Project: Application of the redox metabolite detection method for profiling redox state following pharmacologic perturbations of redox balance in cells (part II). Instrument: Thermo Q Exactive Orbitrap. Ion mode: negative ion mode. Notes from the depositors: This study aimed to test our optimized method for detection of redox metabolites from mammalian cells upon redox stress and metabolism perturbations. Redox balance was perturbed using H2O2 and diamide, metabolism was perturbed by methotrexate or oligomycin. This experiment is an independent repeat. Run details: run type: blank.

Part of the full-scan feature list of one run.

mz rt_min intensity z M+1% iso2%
159.103 0.83 3.1e4 - - -
81.046 0.85 6.8e5 - - -
313.910 0.85 4.0e4 - - -
107.050 0.85 3.2e4 - - -
350.871 0.88 4.6e4 - - -
166.054 0.95 1.4e6 - - -
121.030 0.95 3.2e5 - - -
135.971 0.95 2.5e5 - - -
143.916 0.95 8.1e4 - - -
101.981 0.95 3.5e4 - - -
194.082 0.95 3.2e4 - - -
91.022 1.00 5.6e5 - - -
146.966 1.04 5.0e5 - - -
135.895 1.04 3.9e4 - - -
367.947 1.04 3.7e4 - - -
116.929 1.08 6.2e6 - - -
117.929 1.08 6.5e5 1 7 -
138.911 1.08 3.5e5 - - -
134.895 1.08 3.0e5 - - -
135.945 1.08 2.9e5 - - -
86.000 1.08 2.9e5 - - -
216.854 1.08 2.9e5 - - -
114.934 1.08 2.9e5 - - -
178.903 1.08 2.6e5 - - -
201.906 1.08 2.0e5 - - -
161.914 1.08 1.9e5 - - -
256.846 1.08 1.8e5 - - -
244.875 1.08 1.7e5 - - -
133.945 1.08 1.6e5 - - -
118.927 1.08 1.5e5 - - -
316.890 1.08 1.4e5 - - -
156.921 1.08 1.3e5 - - -
136.892 1.08 1.0e5 - - -
272.883 1.08 7.2e4 - - -
217.854 1.08 6.7e4 - - -
223.888 1.08 6.3e4 - - -
263.881 1.08 5.8e4 - - -
257.847 1.08 5.5e4 - - -
139.911 1.08 5.4e4 - - -
278.828 1.08 5.4e4 1 27 -
238.913 1.08 4.9e4 - - -
194.877 1.08 4.6e4 - - -
300.810 1.08 4.4e4 - - -
294.831 1.08 4.0e4 - - -
305.972 1.08 3.9e4 - - -
115.921 1.08 3.7e4 - - -
315.894 1.08 3.6e4 - - -
107.942 1.08 3.5e4 - - -
329.853 1.08 3.5e4 - - -
194.906 1.11 6.7e5 - - -
179.903 1.15 3.4e4 - - -
115.076 1.18 4.3e5 - - -
328.017 1.18 5.0e4 - - -
81.046 1.22 6.6e5 - - -
99.926 1.22 6.1e4 - - -
327.954 1.22 5.2e4 - - -
284.867 1.26 8.6e4 - - -
114.056 1.26 3.1e4 - - -
166.054 1.29 1.5e6 - - -
138.911 1.29 2.6e5 - - -
350.840 1.29 3.9e4 - - -
206.163 1.29 3.1e4 - - -
195.906 1.33 1.0e5 - - -
225.186 1.33 4.0e4 - - -
273.076 1.33 3.3e4 - - -
91.022 1.37 5.1e5 - - -
128.035 1.37 4.2e5 - - -
121.029 1.37 3.1e5 - - -
192.911 1.37 5.4e4 - - -
155.072 1.37 3.6e4 - - -
127.040 1.37 3.6e4 - - -
317.891 1.40 3.7e4 - - -
137.025 1.40 3.1e4 - - -
116.929 1.51 3.2e6 - - -
166.054 1.58 1.6e6 - - -
91.022 1.66 5.4e5 - - -
313.079 1.66 1.1e5 1 18 15
81.046 1.69 7.0e5 - - -
115.076 1.69 4.1e5 - - -
166.054 1.73 1.5e6 - - -
298.943 1.73 5.0e5 - - -
369.981 1.77 9.5e5 1 10 4
73.029 1.77 5.6e5 - - -
379.007 1.77 3.6e4 - - -
269.212 1.79 4.4e4 - - -
100.986 1.80 3.5e5 - - -
239.060 1.80 2.8e5 - - -
213.186 1.80 1.4e5 1 16 -
225.150 1.80 1.0e5 - - -
239.129 1.80 6.3e4 - - -
298.130 1.80 3.9e4 - - -
257.140 1.80 3.4e4 - - -
422.997 1.80 3.1e4 - - -
223.028 1.82 1.4e5 - - -
199.171 1.84 8.3e5 1 12 -
241.145 1.84 3.7e5 1 11 -
271.228 1.84 4.4e4 - - -
195.139 1.84 4.1e4 - - -
240.059 1.84 3.9e4 - - -
248.080 1.84 3.7e4 - - -
